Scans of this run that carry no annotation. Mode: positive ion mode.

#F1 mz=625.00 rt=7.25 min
strong (>30%): 609.1580 207.0658 265.1075 569.1995 519.1841 149.0237 299.1837 286.2530 254.1907 610.1624
medium (5-30%): 157.0500 298.2531 409.1632 228.2690 576.3110 331.1888 617.3149 172.1701 236.1437 453.1738 284.2377 268.2061 229.0483 570.2031 573.2880 323.1485 105.0703 413.1234

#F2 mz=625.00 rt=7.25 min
strong (>30%): 609.1586 569.2001 265.1082 207.0657 149.0238 519.1846 228.2690 254.1908 286.2536
medium (5-30%): 299.1839 610.1624 409.1630 157.0502 298.2538 236.1433 331.1886 570.2040 172.1701 511.1579 284.2375 229.0484 617.3147 453.1741 179.0320 105.0701 323.1484 268.2061 266.1911

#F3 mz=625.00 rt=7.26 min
strong (>30%): 609.1588 569.2007 228.2693 207.0657 265.1078 149.0238 254.1911 511.1580 519.1846 286.2534
medium (5-30%): 610.1625 236.1437 570.2040 409.1637 157.0507 298.2533 569.2594 331.1889 299.1842 229.0488 284.2374 266.1918 172.1702 268.2067 323.1483 105.0705 179.0324 229.2731

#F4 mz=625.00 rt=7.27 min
strong (>30%): 569.2001 609.1583 511.1576 228.2691 207.0657 265.1075 149.0237 254.1907 569.2583 286.2533 519.1838
medium (5-30%): 570.2037 236.1435 610.1623 298.2534 512.1616 157.0504 229.0486 284.2372 409.1630 189.0560 266.1916 413.1231 221.1203 573.2883 331.1883 229.2723 297.0404

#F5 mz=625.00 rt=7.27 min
strong (>30%): 511.1574 569.2003 609.1578 207.0655 265.1075 228.2691 149.0237 569.2576
medium (5-30%): 286.2531 512.1610 254.1907 570.2032 236.1436 519.1844 610.1615 298.2532 157.0504 229.0488 355.0824 413.1241 189.0557 297.0399 266.1917 242.2850 284.2372 505.3341 221.1197 573.2879

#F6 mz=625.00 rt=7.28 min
strong (>30%): 511.1572 569.2003 609.1580 207.0655 149.0238 265.1076
medium (5-30%): 228.2690 569.2576 512.1616 286.2532 570.2043 236.1440 298.2535 254.1906 610.1616 519.1841 355.0816 157.0504 297.0396 229.0483 495.1269 413.1236 617.3139 242.2847 569.2245 266.1904 505.3342 189.0556

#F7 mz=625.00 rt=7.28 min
strong (>30%): 511.1576 569.2007 207.0657 609.1583 149.0238 265.1077
medium (5-30%): 495.1268 512.1613 286.2536 298.2534 569.2591 570.2036 228.2696 617.3138 610.1619 355.0816 505.3345 236.1439 598.3235 413.1239 266.1914 297.0402 189.0563 229.0487 157.0507 254.1904 519.1851 284.2379

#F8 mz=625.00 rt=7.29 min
strong (>30%): 511.1579 569.2004 207.0660 495.1272 149.0238 609.1585 265.1075
medium (5-30%): 512.1616 286.2534 298.2532 505.3350 570.2037 355.0820 617.3149 413.1237 598.3237 610.1625 266.1913 297.0399 496.1303 229.0490 157.0506 189.0554 254.1915 284.2372 219.1877 268.2069 236.1439

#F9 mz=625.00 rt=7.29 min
strong (>30%): 511.1578 569.1998 495.1266 207.0656 149.0237 265.1078 609.1582 286.2533
medium (5-30%): 505.3349 298.2533 512.1617 570.2028 496.1293 413.1242 355.0817 610.1621 284.2382 266.1910 429.1314 297.0399 617.3135 157.0509 189.0560 229.0484 254.1908 268.2064 471.1660 425.1587

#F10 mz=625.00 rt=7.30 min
strong (>30%): 569.1993 511.1578 207.0657 495.1268 149.0236 265.1078 609.1578 505.3347 286.2535
medium (5-30%): 570.2025 298.2530 512.1609 429.1312 413.1234 496.1296 355.0815 610.1614 281.1155 284.2397 157.0500 506.3382 297.0402 266.1911 229.0489 189.0563 425.1591 268.2069 254.1912

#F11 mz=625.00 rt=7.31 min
strong (>30%): 569.1996 511.1577 207.0656 505.3348 265.1075 149.0237 609.1582 495.1268
medium (5-30%): 570.2031 286.2534 298.2530 429.1309 512.1620 413.1242 506.3387 281.1146 610.1621 157.0502 355.0817 284.2392 266.1913 229.0487 189.0557 311.1480 496.1299 282.2221 297.0406 431.2602

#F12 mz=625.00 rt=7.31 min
strong (>30%): 569.1994 505.3347 207.0657 511.1576 265.1075 149.0237
medium (5-30%): 570.2028 609.1586 286.2537 298.2534 495.1274 429.1314 506.3378 512.1613 413.1234 281.1152 157.0502 284.2389 610.1623 262.1779 266.1917 229.0488 431.2606 571.2073 268.2064 617.3147 323.1484 282.2227

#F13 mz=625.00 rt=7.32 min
strong (>30%): 569.1996 505.3346 207.0656 265.1078
medium (5-30%): 570.2027 149.0237 511.1572 286.2532 609.1586 298.2531 506.3385 262.1778 617.3151 560.2466 429.1313 413.1236 284.2388 229.0486 512.1606 157.0504 431.2611 571.2059 268.2058 280.2064 266.1917 282.2215 495.1276 437.1575

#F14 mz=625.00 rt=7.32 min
strong (>30%): 569.1996 505.3349 207.0655 265.1075
medium (5-30%): 570.2029 149.0239 511.1574 286.2532 560.2474 298.2535 506.3386 609.1588 262.1778 617.3143 413.1242 571.2074 284.2375 512.1605 431.2618 268.2064 437.1575 229.0484 280.2068 620.3365
weak (<5%): 157.0504 601.1320 266.1916 453.1162

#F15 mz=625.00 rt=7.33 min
strong (>30%): 569.1996 505.3350 207.0656
medium (5-30%): 570.2030 265.1075 149.0241 511.1574 560.2472 286.2533 506.3388 298.2535 617.3141 262.1780 609.1597 571.2055 413.1238 512.1614 561.2515
weak (<5%): 437.1574 620.3360 280.2063 300.2690 268.2067 284.2370 601.1332 431.2625 189.0559 453.1160

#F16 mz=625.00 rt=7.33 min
strong (>30%): 569.1997 505.3351
medium (5-30%): 570.2031 207.0658 265.1079 149.0240 511.1574 560.2479 506.3386 286.2535 298.2537 609.1587 571.2063 300.2690 617.3150
weak (<5%): 561.2507 413.1237 262.1773 512.1613 437.1582 266.1123 272.2564 229.0486 268.2066 189.0559 453.1163 280.2070 355.0818

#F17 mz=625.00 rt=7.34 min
strong (>30%): 569.1996 505.3349
medium (5-30%): 570.2028 207.0656 265.1077 149.0240 511.1572 560.2471 506.3384 286.2532 609.1580 298.2531 300.2688 551.1161 571.2051
weak (<5%): 413.1239 512.1612 561.2504 437.1570 189.0556 355.0819 229.0488 266.1111 617.3135 453.1159 272.2566 268.2064 157.0502

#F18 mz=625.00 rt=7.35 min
strong (>30%): 569.1992 505.3347 207.0656
medium (5-30%): 570.2025 265.1073 149.0239 511.1576 560.2469 506.3382 551.1165 609.1580 286.2535 300.2690 298.2537 355.0818 571.2059 413.1238 189.0554 512.1604 229.0479 297.0397
weak (<5%): 437.1584 233.1540 561.2510 266.1107 453.1160 471.1658 157.0501

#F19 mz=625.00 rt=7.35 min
strong (>30%): 569.1998 505.3352 511.1578 207.0658 149.0239 265.1078
medium (5-30%): 570.2031 560.2473 551.1165 506.3387 355.0818 512.1617 189.0553 297.0402 413.1239 609.1584 233.1546 286.2534 471.1653 300.2693 298.2536 229.0491 571.2058
weak (<5%): 561.2510 266.1111 208.0687 157.0503 437.1573

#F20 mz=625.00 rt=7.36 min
strong (>30%): 511.1578 569.1996 505.3349 207.0657 149.0238 265.1076
medium (5-30%): 570.2035 355.0815 512.1616 189.0553 297.0398 471.1654 551.1162 560.2476 506.3381 413.1237 233.1543 609.1581 286.2532 298.2535 229.0481 300.2689 266.1108 208.0694 247.0970 571.2062 561.2512 453.1163

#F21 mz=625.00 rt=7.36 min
strong (>30%): 511.1578 569.1993 505.3347 207.0656 149.0236 265.1074
medium (5-30%): 355.0812 512.1610 189.0550 471.1652 297.0398 570.2028 413.1230 560.2466 551.1158 506.3380 233.1541 609.1586 247.0968 286.2535 472.1690 266.1111 356.0851 513.1633
weak (<5%): 229.0477 208.0689 298.2532 453.1155

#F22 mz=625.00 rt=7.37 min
strong (>30%): 511.1580 569.1994 505.3348 207.0655 149.0236 265.1075
medium (5-30%): 512.1612 355.0815 471.1653 189.0550 297.0398 413.1233 570.2026 560.2471 551.1159 506.3384 247.0969 609.1585 472.1688 513.1633 356.0847 286.2532 233.1545
weak (<5%): 266.1110 208.0689 229.0480 298.2529 511.3861

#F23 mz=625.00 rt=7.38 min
strong (>30%): 511.1581 505.3349 569.1995 207.0656 149.0237
medium (5-30%): 265.1075 512.1613 355.0816 471.1654 189.0552 297.0399 413.1236 560.2469 570.2029 506.3385 551.1163 609.1583 247.0967 472.1693 513.1641 286.2532 356.0854
weak (<5%): 229.0478 208.0687 266.1107 298.2536 511.3864 300.2691

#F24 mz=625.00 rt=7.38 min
strong (>30%): 511.1578 505.3350 569.1991 207.0655 149.0237
medium (5-30%): 265.1076 512.1609 355.0814 471.1652 189.0551 297.0397 413.1231 560.2474 570.2032 506.3385 551.1158 609.1582 286.2532 247.0971 229.0481
weak (<5%): 513.1636 472.1689 298.2531 356.0852 266.1115 208.0694 300.2689 561.2515

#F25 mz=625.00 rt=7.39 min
strong (>30%): 511.1570 505.3341 569.1985 207.0653 149.0233
medium (5-30%): 265.1072 512.1605 355.0810 189.0550 471.1648 560.2465 570.2020 297.0392 506.3379 413.1227 551.1156 609.1576 286.2531 229.0479 298.2524 247.0964 300.2682
weak (<5%): 617.1834 222.1278 561.2494 208.0692 266.1114 513.1628

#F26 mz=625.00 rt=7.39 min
strong (>30%): 511.1572 569.1990 505.3344 207.0656 149.0234 265.1075
medium (5-30%): 512.1612 570.2021 355.0814 560.2468 506.3378 551.1157 189.0549 297.0399 609.1581 413.1231 471.1652 286.2531 229.0477 222.1280 298.2529 617.1834 247.0972 300.2687 266.1108 561.2504 208.0686 268.2064

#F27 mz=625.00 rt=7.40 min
strong (>30%): 511.1571 569.1989 505.3343 207.0653 149.0235 265.1074
medium (5-30%): 512.1608 355.0809 570.2021 189.0550 297.0396 560.2465 413.1234 506.3376 471.1650 222.1279 551.1158 609.1572 229.0478 286.2528 298.2532 617.1838 549.3612 208.0690
weak (<5%): 513.1633 453.1147 247.0964 300.2682

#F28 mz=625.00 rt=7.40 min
strong (>30%): 511.1573 569.1988 207.0654 505.3344 149.0236
medium (5-30%): 512.1608 265.1075 355.0812 297.0398 189.0550 471.1649 413.1227 570.2017 560.2468 222.1280 506.3374 609.1575 229.0475 286.2533 453.1154 298.2531 551.1152
weak (<5%): 247.0967 513.1633 617.1838 356.0849 208.0692 266.1110

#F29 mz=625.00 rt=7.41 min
strong (>30%): 511.1576
medium (5-30%): 207.0654 569.1992 512.1607 149.0234 355.0815 265.1071 505.3347 189.0549 297.0395 471.1650 413.1235 570.2025 222.1281 560.2466 453.1151 513.1637 247.0967 229.0478
weak (<5%): 286.2532 506.3374 356.0849 609.1580 472.1693 511.3859 208.0689 298.2531 617.1848

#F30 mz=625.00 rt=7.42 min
strong (>30%): 511.1576
medium (5-30%): 207.0656 149.0236 355.0814 265.1075 569.1993 512.1617 189.0550 297.0397 471.1650 505.3349 413.1233 453.1154 570.2026 222.1281 247.0964 560.2469 229.0478
weak (<5%): 513.1689 356.0851 472.1690 286.2532 617.1853 208.0689 266.1112 506.3381 298.2533 609.1584

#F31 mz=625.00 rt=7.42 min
strong (>30%): 511.1569
medium (5-30%): 207.0655 512.1616 149.0235 355.0815 265.1074 569.1992 189.0550 297.0395 471.1651 413.1233 505.3346 453.1156
weak (<5%): 247.0968 229.0477 570.2023 356.0850 472.1686 222.1281 513.1661 617.1844 560.2467 286.2528

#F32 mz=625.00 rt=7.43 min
strong (>30%): 511.1577
medium (5-30%): 207.0655 512.1625 149.0236 355.0813 265.1075 471.1653 297.0399 189.0551 569.1994 413.1234 505.3348 229.0480
weak (<5%): 453.1156 247.0970 617.1848 356.0847 286.2534 570.2029 472.1695

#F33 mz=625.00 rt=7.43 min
strong (>30%): 511.1577
medium (5-30%): 207.0654 512.1610 149.0236 355.0813 265.1072 471.1652 569.1989 297.0397 189.0552 413.1234 229.0475 505.3342 617.1851
weak (<5%): 513.1635 286.2528 247.0967 453.1156 413.1783 570.2020 298.2531 435.2356 609.1578 511.3859 356.0854 472.1693 300.2684 549.3600

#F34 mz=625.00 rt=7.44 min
strong (>30%): 511.1576 207.0656
medium (5-30%): 149.0236 512.1611 265.1074 355.0813 229.0475 569.1989 471.1657 189.0551 297.0397 413.1227 617.1842 609.1580 505.3349 286.2531 413.1779 435.2359 549.3610
weak (<5%): 513.1630 298.2533 300.2691 247.0969 570.2021 208.0689 511.3861 453.1155 429.1880

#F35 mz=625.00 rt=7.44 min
strong (>30%): 511.1575 207.0655
medium (5-30%): 149.0236 512.1609 265.1075 229.0476 355.0813 609.1581 569.1981 413.1232 297.0397 617.1845 189.0550 471.1657 286.2531 505.3347 413.1784 298.2531 549.3607
weak (<5%): 513.1630 435.2348 300.2680 429.1888 208.0688 247.0968 610.1616 453.1162 215.0908

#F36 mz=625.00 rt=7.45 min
strong (>30%): 511.1575 207.0657 149.0237
medium (5-30%): 512.1611 265.1075 229.0475 609.1583 355.0814 413.1233 617.1846 569.1982 189.0553 297.0393 471.1656 286.2534 298.2534 549.3607 505.3349
weak (<5%): 513.1636 413.1781 252.1750 610.1618 300.2684 453.1165 429.1895 247.0970 208.0693 215.0915

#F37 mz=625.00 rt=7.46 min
strong (>30%): 511.1576 207.0657 149.0236
medium (5-30%): 512.1614 265.1076 229.0481 355.0816 609.1585 413.1240 617.1847 189.0553 569.1985 297.0397 471.1654 286.2537 252.1749 298.2538 549.3600
weak (<5%): 453.1169 215.0916 513.1642 300.2684 247.0972 505.3342 523.1581 610.1618 266.1111 208.0689

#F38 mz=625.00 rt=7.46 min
strong (>30%): 511.1579 207.0658
medium (5-30%): 149.0237 265.1080 512.1613 355.0819 229.0480 471.1662 413.1237 569.1992 189.0555 297.0399 609.1583 617.1851 252.1752 286.2539 453.1162 298.2535 331.1885
weak (<5%): 222.1282 549.3606 247.0977 215.0919 300.2691 513.1657 523.1589 266.1111 208.0688

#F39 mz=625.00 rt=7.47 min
strong (>30%): 511.1578 207.0657 149.0239 265.1076
medium (5-30%): 512.1614 355.0814 471.1657 569.1984 413.1237 189.0553 297.0399 617.1842 229.0479 252.1750 609.1579 331.1886 453.1166 286.2535 298.2535 222.1287 247.0971 215.0912 300.2689 443.2327 549.3610
weak (<5%): 266.1112 513.1653 472.1688

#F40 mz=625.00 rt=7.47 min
strong (>30%): 511.1578 207.0656 149.0235 265.1076
medium (5-30%): 512.1614 355.0818 471.1657 569.1989 413.1239 189.0555 617.1851 297.0396 331.1883 229.0480 252.1751 609.1589 453.1165 286.2532 298.2532 215.0918 222.1278 300.2689 247.0965 443.2335 268.2063 570.2015 523.1594 549.3604

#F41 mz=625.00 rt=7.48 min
strong (>30%): 511.1577 207.0656 265.1078 149.0237
medium (5-30%): 512.1619 355.0816 569.1983 471.1660 617.1855 413.1238 189.0555 331.1883 297.0401 609.1589 298.2533 229.0482 286.2536 252.1750 300.2686 215.0921 222.1282 453.1168 268.2063 503.3186 247.0970 523.1577 593.3864 443.2340

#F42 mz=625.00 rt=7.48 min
strong (>30%): 511.1581 207.0658 265.1077 149.0237 617.1854
medium (5-30%): 569.1979 355.0821 471.1659 609.1583 512.1622 413.1239 286.2535 300.2690 298.2537 189.0555 331.1882 229.0478 215.0917 503.3180 222.1290 252.1748 297.0398 593.3879 268.2062 453.1169 547.2731 266.1908 247.0971

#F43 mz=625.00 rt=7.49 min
strong (>30%): 207.0658 265.1078 511.1578 149.0236 609.1584 617.1849 569.1976 300.2688 286.2531 503.3184 229.0484
medium (5-30%): 298.2536 215.0921 413.1238 593.3879 471.1660 189.0558 355.0822 268.2065 252.1751 399.1991 331.1882 256.2064 512.1616 288.2689 222.1288 282.2230 523.1586

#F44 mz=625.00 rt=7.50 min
strong (>30%): 207.0656 265.1077 149.0237 569.1984 609.1581 617.1857 503.3191 300.2692 511.1591 286.2531 229.0481 298.2533
medium (5-30%): 215.0916 593.3865 413.1234 399.1991 268.2064 252.1754 471.1656 256.2062 355.0825 189.0564 254.1910 397.1872 280.2068 284.2368 288.2691 201.0472

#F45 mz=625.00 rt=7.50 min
strong (>30%): 207.0656 265.1077 149.0237 569.1983 609.1589 503.3192 300.2686 286.2534 229.0482 298.2535 617.1854
medium (5-30%): 593.3858 215.0918 268.2062 252.1750 413.1239 347.0958 471.1660 399.1990 254.1915 189.0562 437.1579 266.1918 511.1591 611.1751 284.2371 256.2069 282.2221

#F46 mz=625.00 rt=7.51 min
strong (>30%): 207.0657 265.1075 149.0236 347.0963 503.3192 569.1982 609.1583 286.2534 300.2690 186.0328 229.0483 298.2535
medium (5-30%): 268.2064 215.0913 252.1750 593.3876 617.1857 413.1241 471.1659 437.1581 170.0373 201.0474 254.1898 266.1913 189.0559 355.0818 280.2075 611.1725

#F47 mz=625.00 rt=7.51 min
strong (>30%): 347.0961 207.0659 265.1077 149.0237 186.0326 503.3194 569.1991 609.1577 170.0376
medium (5-30%): 300.2688 286.2534 268.2062 298.2527 229.0483 232.0202 252.1747 593.3871 437.1578 413.1229 215.0916 471.1665 617.1870 348.0994 280.2071 254.1914 279.0943 282.2220 138.0655

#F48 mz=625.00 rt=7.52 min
strong (>30%): 347.0964 186.0325 207.0658 265.1077 503.3191 149.0240 170.0377
medium (5-30%): 232.0205 609.1583 286.2534 268.2062 298.2535 300.2691 569.1985 348.0998 229.0487 252.1759 437.1575 138.0651 215.0919 413.1242 593.3871 201.0472 555.1835 185.0247 617.1890 385.2157 279.0944

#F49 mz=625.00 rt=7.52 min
strong (>30%): 347.0964 186.0325 207.0658 265.1075 503.3195 170.0374 149.0239
medium (5-30%): 232.0204 300.2691 609.1583 298.2535 286.2534 268.2061 437.1577 348.0994 138.0654 229.0483 385.2146 479.2592 569.1990 555.1856 593.3866 185.0249 429.1891 215.0911 349.0947 280.2068 252.1748

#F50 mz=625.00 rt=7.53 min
strong (>30%): 347.0962 186.0324 207.0656 503.3186 265.1078 149.0235 170.0376
medium (5-30%): 300.2692 232.0205 609.1580 298.2532 268.2065 286.2533 437.1571 479.2620 429.1891 348.0988 229.0485 385.2149 138.0653 593.3885 555.1844 256.2061 185.0247 280.2061 349.0950 266.1912 215.0917

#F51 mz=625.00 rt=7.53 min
strong (>30%): 347.0962 207.0658 186.0329 265.1077 503.3190 149.0238 300.2690 437.1573 286.2538 170.0376 609.1589 298.2536
medium (5-30%): 479.2620 429.1898 268.2062 232.0202 229.0482 256.2063 201.0470 280.2071 282.2227 266.1916 555.1852 279.0945 413.1238 397.1873 569.1996 284.2378

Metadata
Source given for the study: cover crops
Method: UPLC T3 column, positive mode, Q-TOF DIA
Setting: hydroponic
Material: root exudate
Project: CoverCrop RootExudates LCMS/MS DIA
